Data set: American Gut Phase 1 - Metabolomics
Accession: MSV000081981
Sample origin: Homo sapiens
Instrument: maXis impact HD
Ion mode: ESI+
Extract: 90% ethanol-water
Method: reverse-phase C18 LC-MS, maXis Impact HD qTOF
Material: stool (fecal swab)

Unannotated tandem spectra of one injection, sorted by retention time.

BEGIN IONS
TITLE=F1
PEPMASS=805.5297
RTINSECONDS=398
805.529 999
804.016 21
803.578 18
803.518 23
802.581 51
802.495 17
801.578 54
507.276 17
326.277 21
177.110 27
END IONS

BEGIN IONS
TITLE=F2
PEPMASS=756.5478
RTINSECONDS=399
756.547 598
754.407 497
753.404 999
693.380 222
633.357 104
513.320 137
453.297 117
325.274 322
307.265 229
133.085 172
END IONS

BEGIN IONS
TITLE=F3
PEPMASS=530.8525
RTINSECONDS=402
530.856 85
529.302 66
522.837 60
256.237 142
255.232 999
210.115 47
177.111 86
133.086 115
89.060 99
85.102 47
END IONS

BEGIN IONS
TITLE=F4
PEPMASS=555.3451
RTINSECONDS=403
555.344 999
553.374 57
553.325 99
552.873 79
256.236 152
255.232 485
228.202 87
227.202 769
133.085 125
89.059 108
END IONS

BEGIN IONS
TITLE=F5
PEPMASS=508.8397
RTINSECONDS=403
508.840 36
507.290 63
500.835 34
256.235 154
255.232 999
227.201 185
211.208 44
177.113 54
133.087 82
89.060 118
END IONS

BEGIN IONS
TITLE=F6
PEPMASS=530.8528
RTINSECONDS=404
530.852 148
529.306 85
522.846 99
522.340 79
256.236 195
255.232 999
227.199 60
188.102 71
133.084 82
89.060 109
END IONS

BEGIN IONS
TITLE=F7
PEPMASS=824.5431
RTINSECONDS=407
824.544 999
820.589 21
595.331 23
256.236 22
255.232 19
END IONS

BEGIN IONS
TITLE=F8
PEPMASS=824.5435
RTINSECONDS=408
824.544 999
820.588 22
595.333 24
256.235 21
255.231 32
END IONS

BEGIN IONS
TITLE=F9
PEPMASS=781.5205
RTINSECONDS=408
781.521 106
779.514 999
551.304 12
END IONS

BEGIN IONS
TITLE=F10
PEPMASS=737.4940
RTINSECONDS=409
737.494 107
735.488 999
507.278 11
END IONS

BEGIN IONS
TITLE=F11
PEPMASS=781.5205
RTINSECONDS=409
781.522 109
779.514 999
551.304 11
END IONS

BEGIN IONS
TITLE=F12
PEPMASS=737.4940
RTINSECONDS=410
737.494 107
735.488 999
END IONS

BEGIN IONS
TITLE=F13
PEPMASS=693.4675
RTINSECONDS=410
693.467 101
691.461 999
463.252 13
END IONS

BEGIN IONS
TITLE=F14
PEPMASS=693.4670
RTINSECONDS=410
693.467 103
691.461 999
463.251 11
END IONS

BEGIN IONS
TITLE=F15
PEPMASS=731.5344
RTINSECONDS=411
731.535 224
714.507 35
713.504 86
669.479 26
507.275 28
256.235 192
255.232 999
177.113 28
133.086 76
89.060 43
END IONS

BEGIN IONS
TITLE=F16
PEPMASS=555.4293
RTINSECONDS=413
555.429 63
538.404 47
537.400 157
331.173 13
257.238 18
256.235 165
255.232 999
177.112 12
133.086 29
89.060 24
END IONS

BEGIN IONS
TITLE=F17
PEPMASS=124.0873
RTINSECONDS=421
124.087 999
107.062 76
END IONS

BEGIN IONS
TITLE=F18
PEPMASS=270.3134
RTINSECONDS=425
270.314 999
228.930 78
156.013 81
135.088 72
125.131 96
95.084 50
END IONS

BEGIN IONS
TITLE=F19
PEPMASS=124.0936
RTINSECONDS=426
84.044 999
END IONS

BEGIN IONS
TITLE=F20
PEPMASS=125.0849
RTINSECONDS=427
125.085 999
102.946 115
85.065 162
END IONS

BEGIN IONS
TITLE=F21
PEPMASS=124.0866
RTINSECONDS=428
124.088 999
80.048 45
END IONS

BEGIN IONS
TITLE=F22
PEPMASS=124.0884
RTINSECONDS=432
124.087 999
99.948 47
83.060 61
END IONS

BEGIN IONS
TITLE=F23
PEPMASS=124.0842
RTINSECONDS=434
124.087 999
124.044 32
123.091 120
END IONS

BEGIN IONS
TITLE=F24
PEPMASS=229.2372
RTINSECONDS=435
229.234 999
210.220 129
97.101 584
85.086 156
84.080 714
END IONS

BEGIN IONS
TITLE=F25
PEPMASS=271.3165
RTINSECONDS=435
253.055 286
190.098 375
148.086 339
141.163 535
102.092 428
88.076 999
85.102 624
END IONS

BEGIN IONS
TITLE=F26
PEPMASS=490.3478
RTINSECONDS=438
488.295 59
487.325 30
284.267 120
283.263 999
239.235 45
177.113 57
166.093 21
133.085 47
89.059 84
85.103 20
END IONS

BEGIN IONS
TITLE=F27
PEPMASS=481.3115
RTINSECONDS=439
481.308 999
284.266 190
283.263 828
265.164 20
221.139 23
177.113 138
155.100 26
133.086 185
131.071 22
89.060 161
END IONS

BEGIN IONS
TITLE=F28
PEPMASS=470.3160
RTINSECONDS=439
470.319 33
333.189 39
284.266 219
283.263 999
240.246 30
239.236 81
188.104 39
144.076 73
109.101 33
89.061 62
END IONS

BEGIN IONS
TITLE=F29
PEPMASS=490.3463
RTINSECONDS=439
488.797 60
488.300 157
487.321 28
284.266 175
283.263 999
188.104 38
166.092 31
144.077 39
133.085 122
89.060 56
END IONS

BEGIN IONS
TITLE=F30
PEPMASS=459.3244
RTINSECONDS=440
284.266 180
283.263 999
239.235 30
221.137 41
199.127 24
177.112 125
155.101 27
133.085 244
89.059 189
85.101 30
END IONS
